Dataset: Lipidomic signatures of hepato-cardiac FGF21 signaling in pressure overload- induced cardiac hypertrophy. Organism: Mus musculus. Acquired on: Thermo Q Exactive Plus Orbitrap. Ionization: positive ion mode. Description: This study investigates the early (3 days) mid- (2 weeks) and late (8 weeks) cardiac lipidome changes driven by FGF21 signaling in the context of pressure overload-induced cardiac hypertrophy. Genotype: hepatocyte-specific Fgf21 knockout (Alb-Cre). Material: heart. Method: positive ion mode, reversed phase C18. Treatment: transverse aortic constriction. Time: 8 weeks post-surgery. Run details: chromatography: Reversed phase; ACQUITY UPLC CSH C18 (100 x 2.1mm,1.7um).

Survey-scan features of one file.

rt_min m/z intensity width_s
1.23 198.1967 3.7e5 29
1.27 152.1265 4.2e5 140
1.27 211.1555 3.8e5 27
1.27 151.1120 3.8e5 51
1.30 193.1611 3.9e5 30
1.33 180.1578 3.8e5 72
1.33 209.2014 3.3e5 34
1.36 321.2761 3.4e5 30
1.40 162.1123 5.4e5 89
1.40 197.1844 3.7e5 23
1.40 170.1289 3.7e5 66
1.40 238.1993 3.2e5 21
1.43 265.2100 5.5e5 104
1.43 279.1815 3.9e5 57
1.43 279.2371 3.9e5 59
1.49 262.1994 4.1e5 15
1.55 159.1211 3.2e5 11
1.58 320.2807 3.5e5 25
1.62 265.1658 4.0e5 63
1.62 216.1707 3.8e5 12
1.62 263.1946 3.7e5 17
1.62 228.1343 3.2e5 19
1.71 369.4284 3.5e5 13
1.77 308.1968 3.8e5 36
1.80 307.2128 4.3e5 61
1.84 186.1279 3.6e5 34
1.87 275.1754 3.9e5 57
1.87 193.0973 3.6e5 34
1.87 157.0973 3.2e5 19
1.90 321.2536 4.5e5 36
1.90 319.2492 3.9e5 44
1.90 283.2379 3.6e5 11
1.90 264.1819 3.3e5 19
1.90 202.1803 3.2e5 15
1.93 245.1761 3.7e5 15
1.93 236.1396 3.7e5 32
1.93 211.1555 3.2e5 34
1.93 293.2446 3.1e5 11
1.97 267.2291 4.4e5 66
2.00 259.1653 3.4e5 32
2.00 310.2238 3.4e5 23
2.00 321.2761 3.3e5 7
2.03 280.2211 3.7e5 17
2.05 216.1708 4.0e5 30
2.05 159.1211 3.2e5 25
2.22 178.1076 4.1e5 49
2.22 272.1757 3.3e5 28
2.31 295.2603 4.3e5 72
2.31 178.0864 4.2e5 104
2.31 151.1313 3.3e5 17
2.34 293.1859 5.2e5 220
2.34 209.2014 4.4e5 43
2.34 152.0708 4.3e5 59
2.50 170.1371 3.5e5 57
2.57 197.1844 3.5e5 28
2.57 188.1646 3.0e5 15
2.59 283.2379 3.5e5 21
2.59 189.1025 3.4e5 27
2.59 310.2124 3.3e5 22
2.72 880.6216 3.6e5 21
2.75 230.1864 8.7e5 13
2.75 253.2216 6.8e5 422
2.75 307.2491 5.3e5 171
2.78 816.7201 8.8e5 92
2.78 216.1708 8.7e5 11
2.78 202.1188 8.2e5 66
2.78 159.1129 7.8e5 155
2.78 254.1499 7.5e5 154
2.78 187.1079 7.2e5 202
2.78 285.1808 6.9e5 275
2.78 241.1659 6.5e5 38
2.78 171.1130 6.1e5 296
2.78 211.1555 6.0e5 41
2.78 267.2291 5.9e5 36
2.78 262.1550 5.9e5 240
2.78 265.2101 5.7e5 15
2.78 163.1079 5.6e5 15
2.78 223.1554 5.5e5 275
2.78 252.1787 5.3e5 160
2.78 283.2015 5.2e5 224
2.78 231.1605 5.1e5 23
2.78 224.1869 5.0e5 113
2.78 307.2128 5.0e5 86
2.78 228.1344 4.9e5 107
2.78 170.1289 4.9e5 47
2.78 245.1761 4.8e5 25
2.78 321.2536 4.8e5 96
2.78 275.1865 4.7e5 134
2.78 293.2446 4.7e5 57
2.78 308.1968 4.6e5 40
2.78 236.1396 4.5e5 32
2.78 162.1028 4.5e5 177
2.78 256.1656 4.4e5 15
2.78 313.2121 4.4e5 13
2.78 157.0973 4.3e5 72
2.78 242.1499 4.2e5 102
2.78 331.2493 3.9e5 14
2.78 263.1946 3.9e5 30
2.82 319.2492 3.9e5 38
2.82 171.1574 3.4e5 17
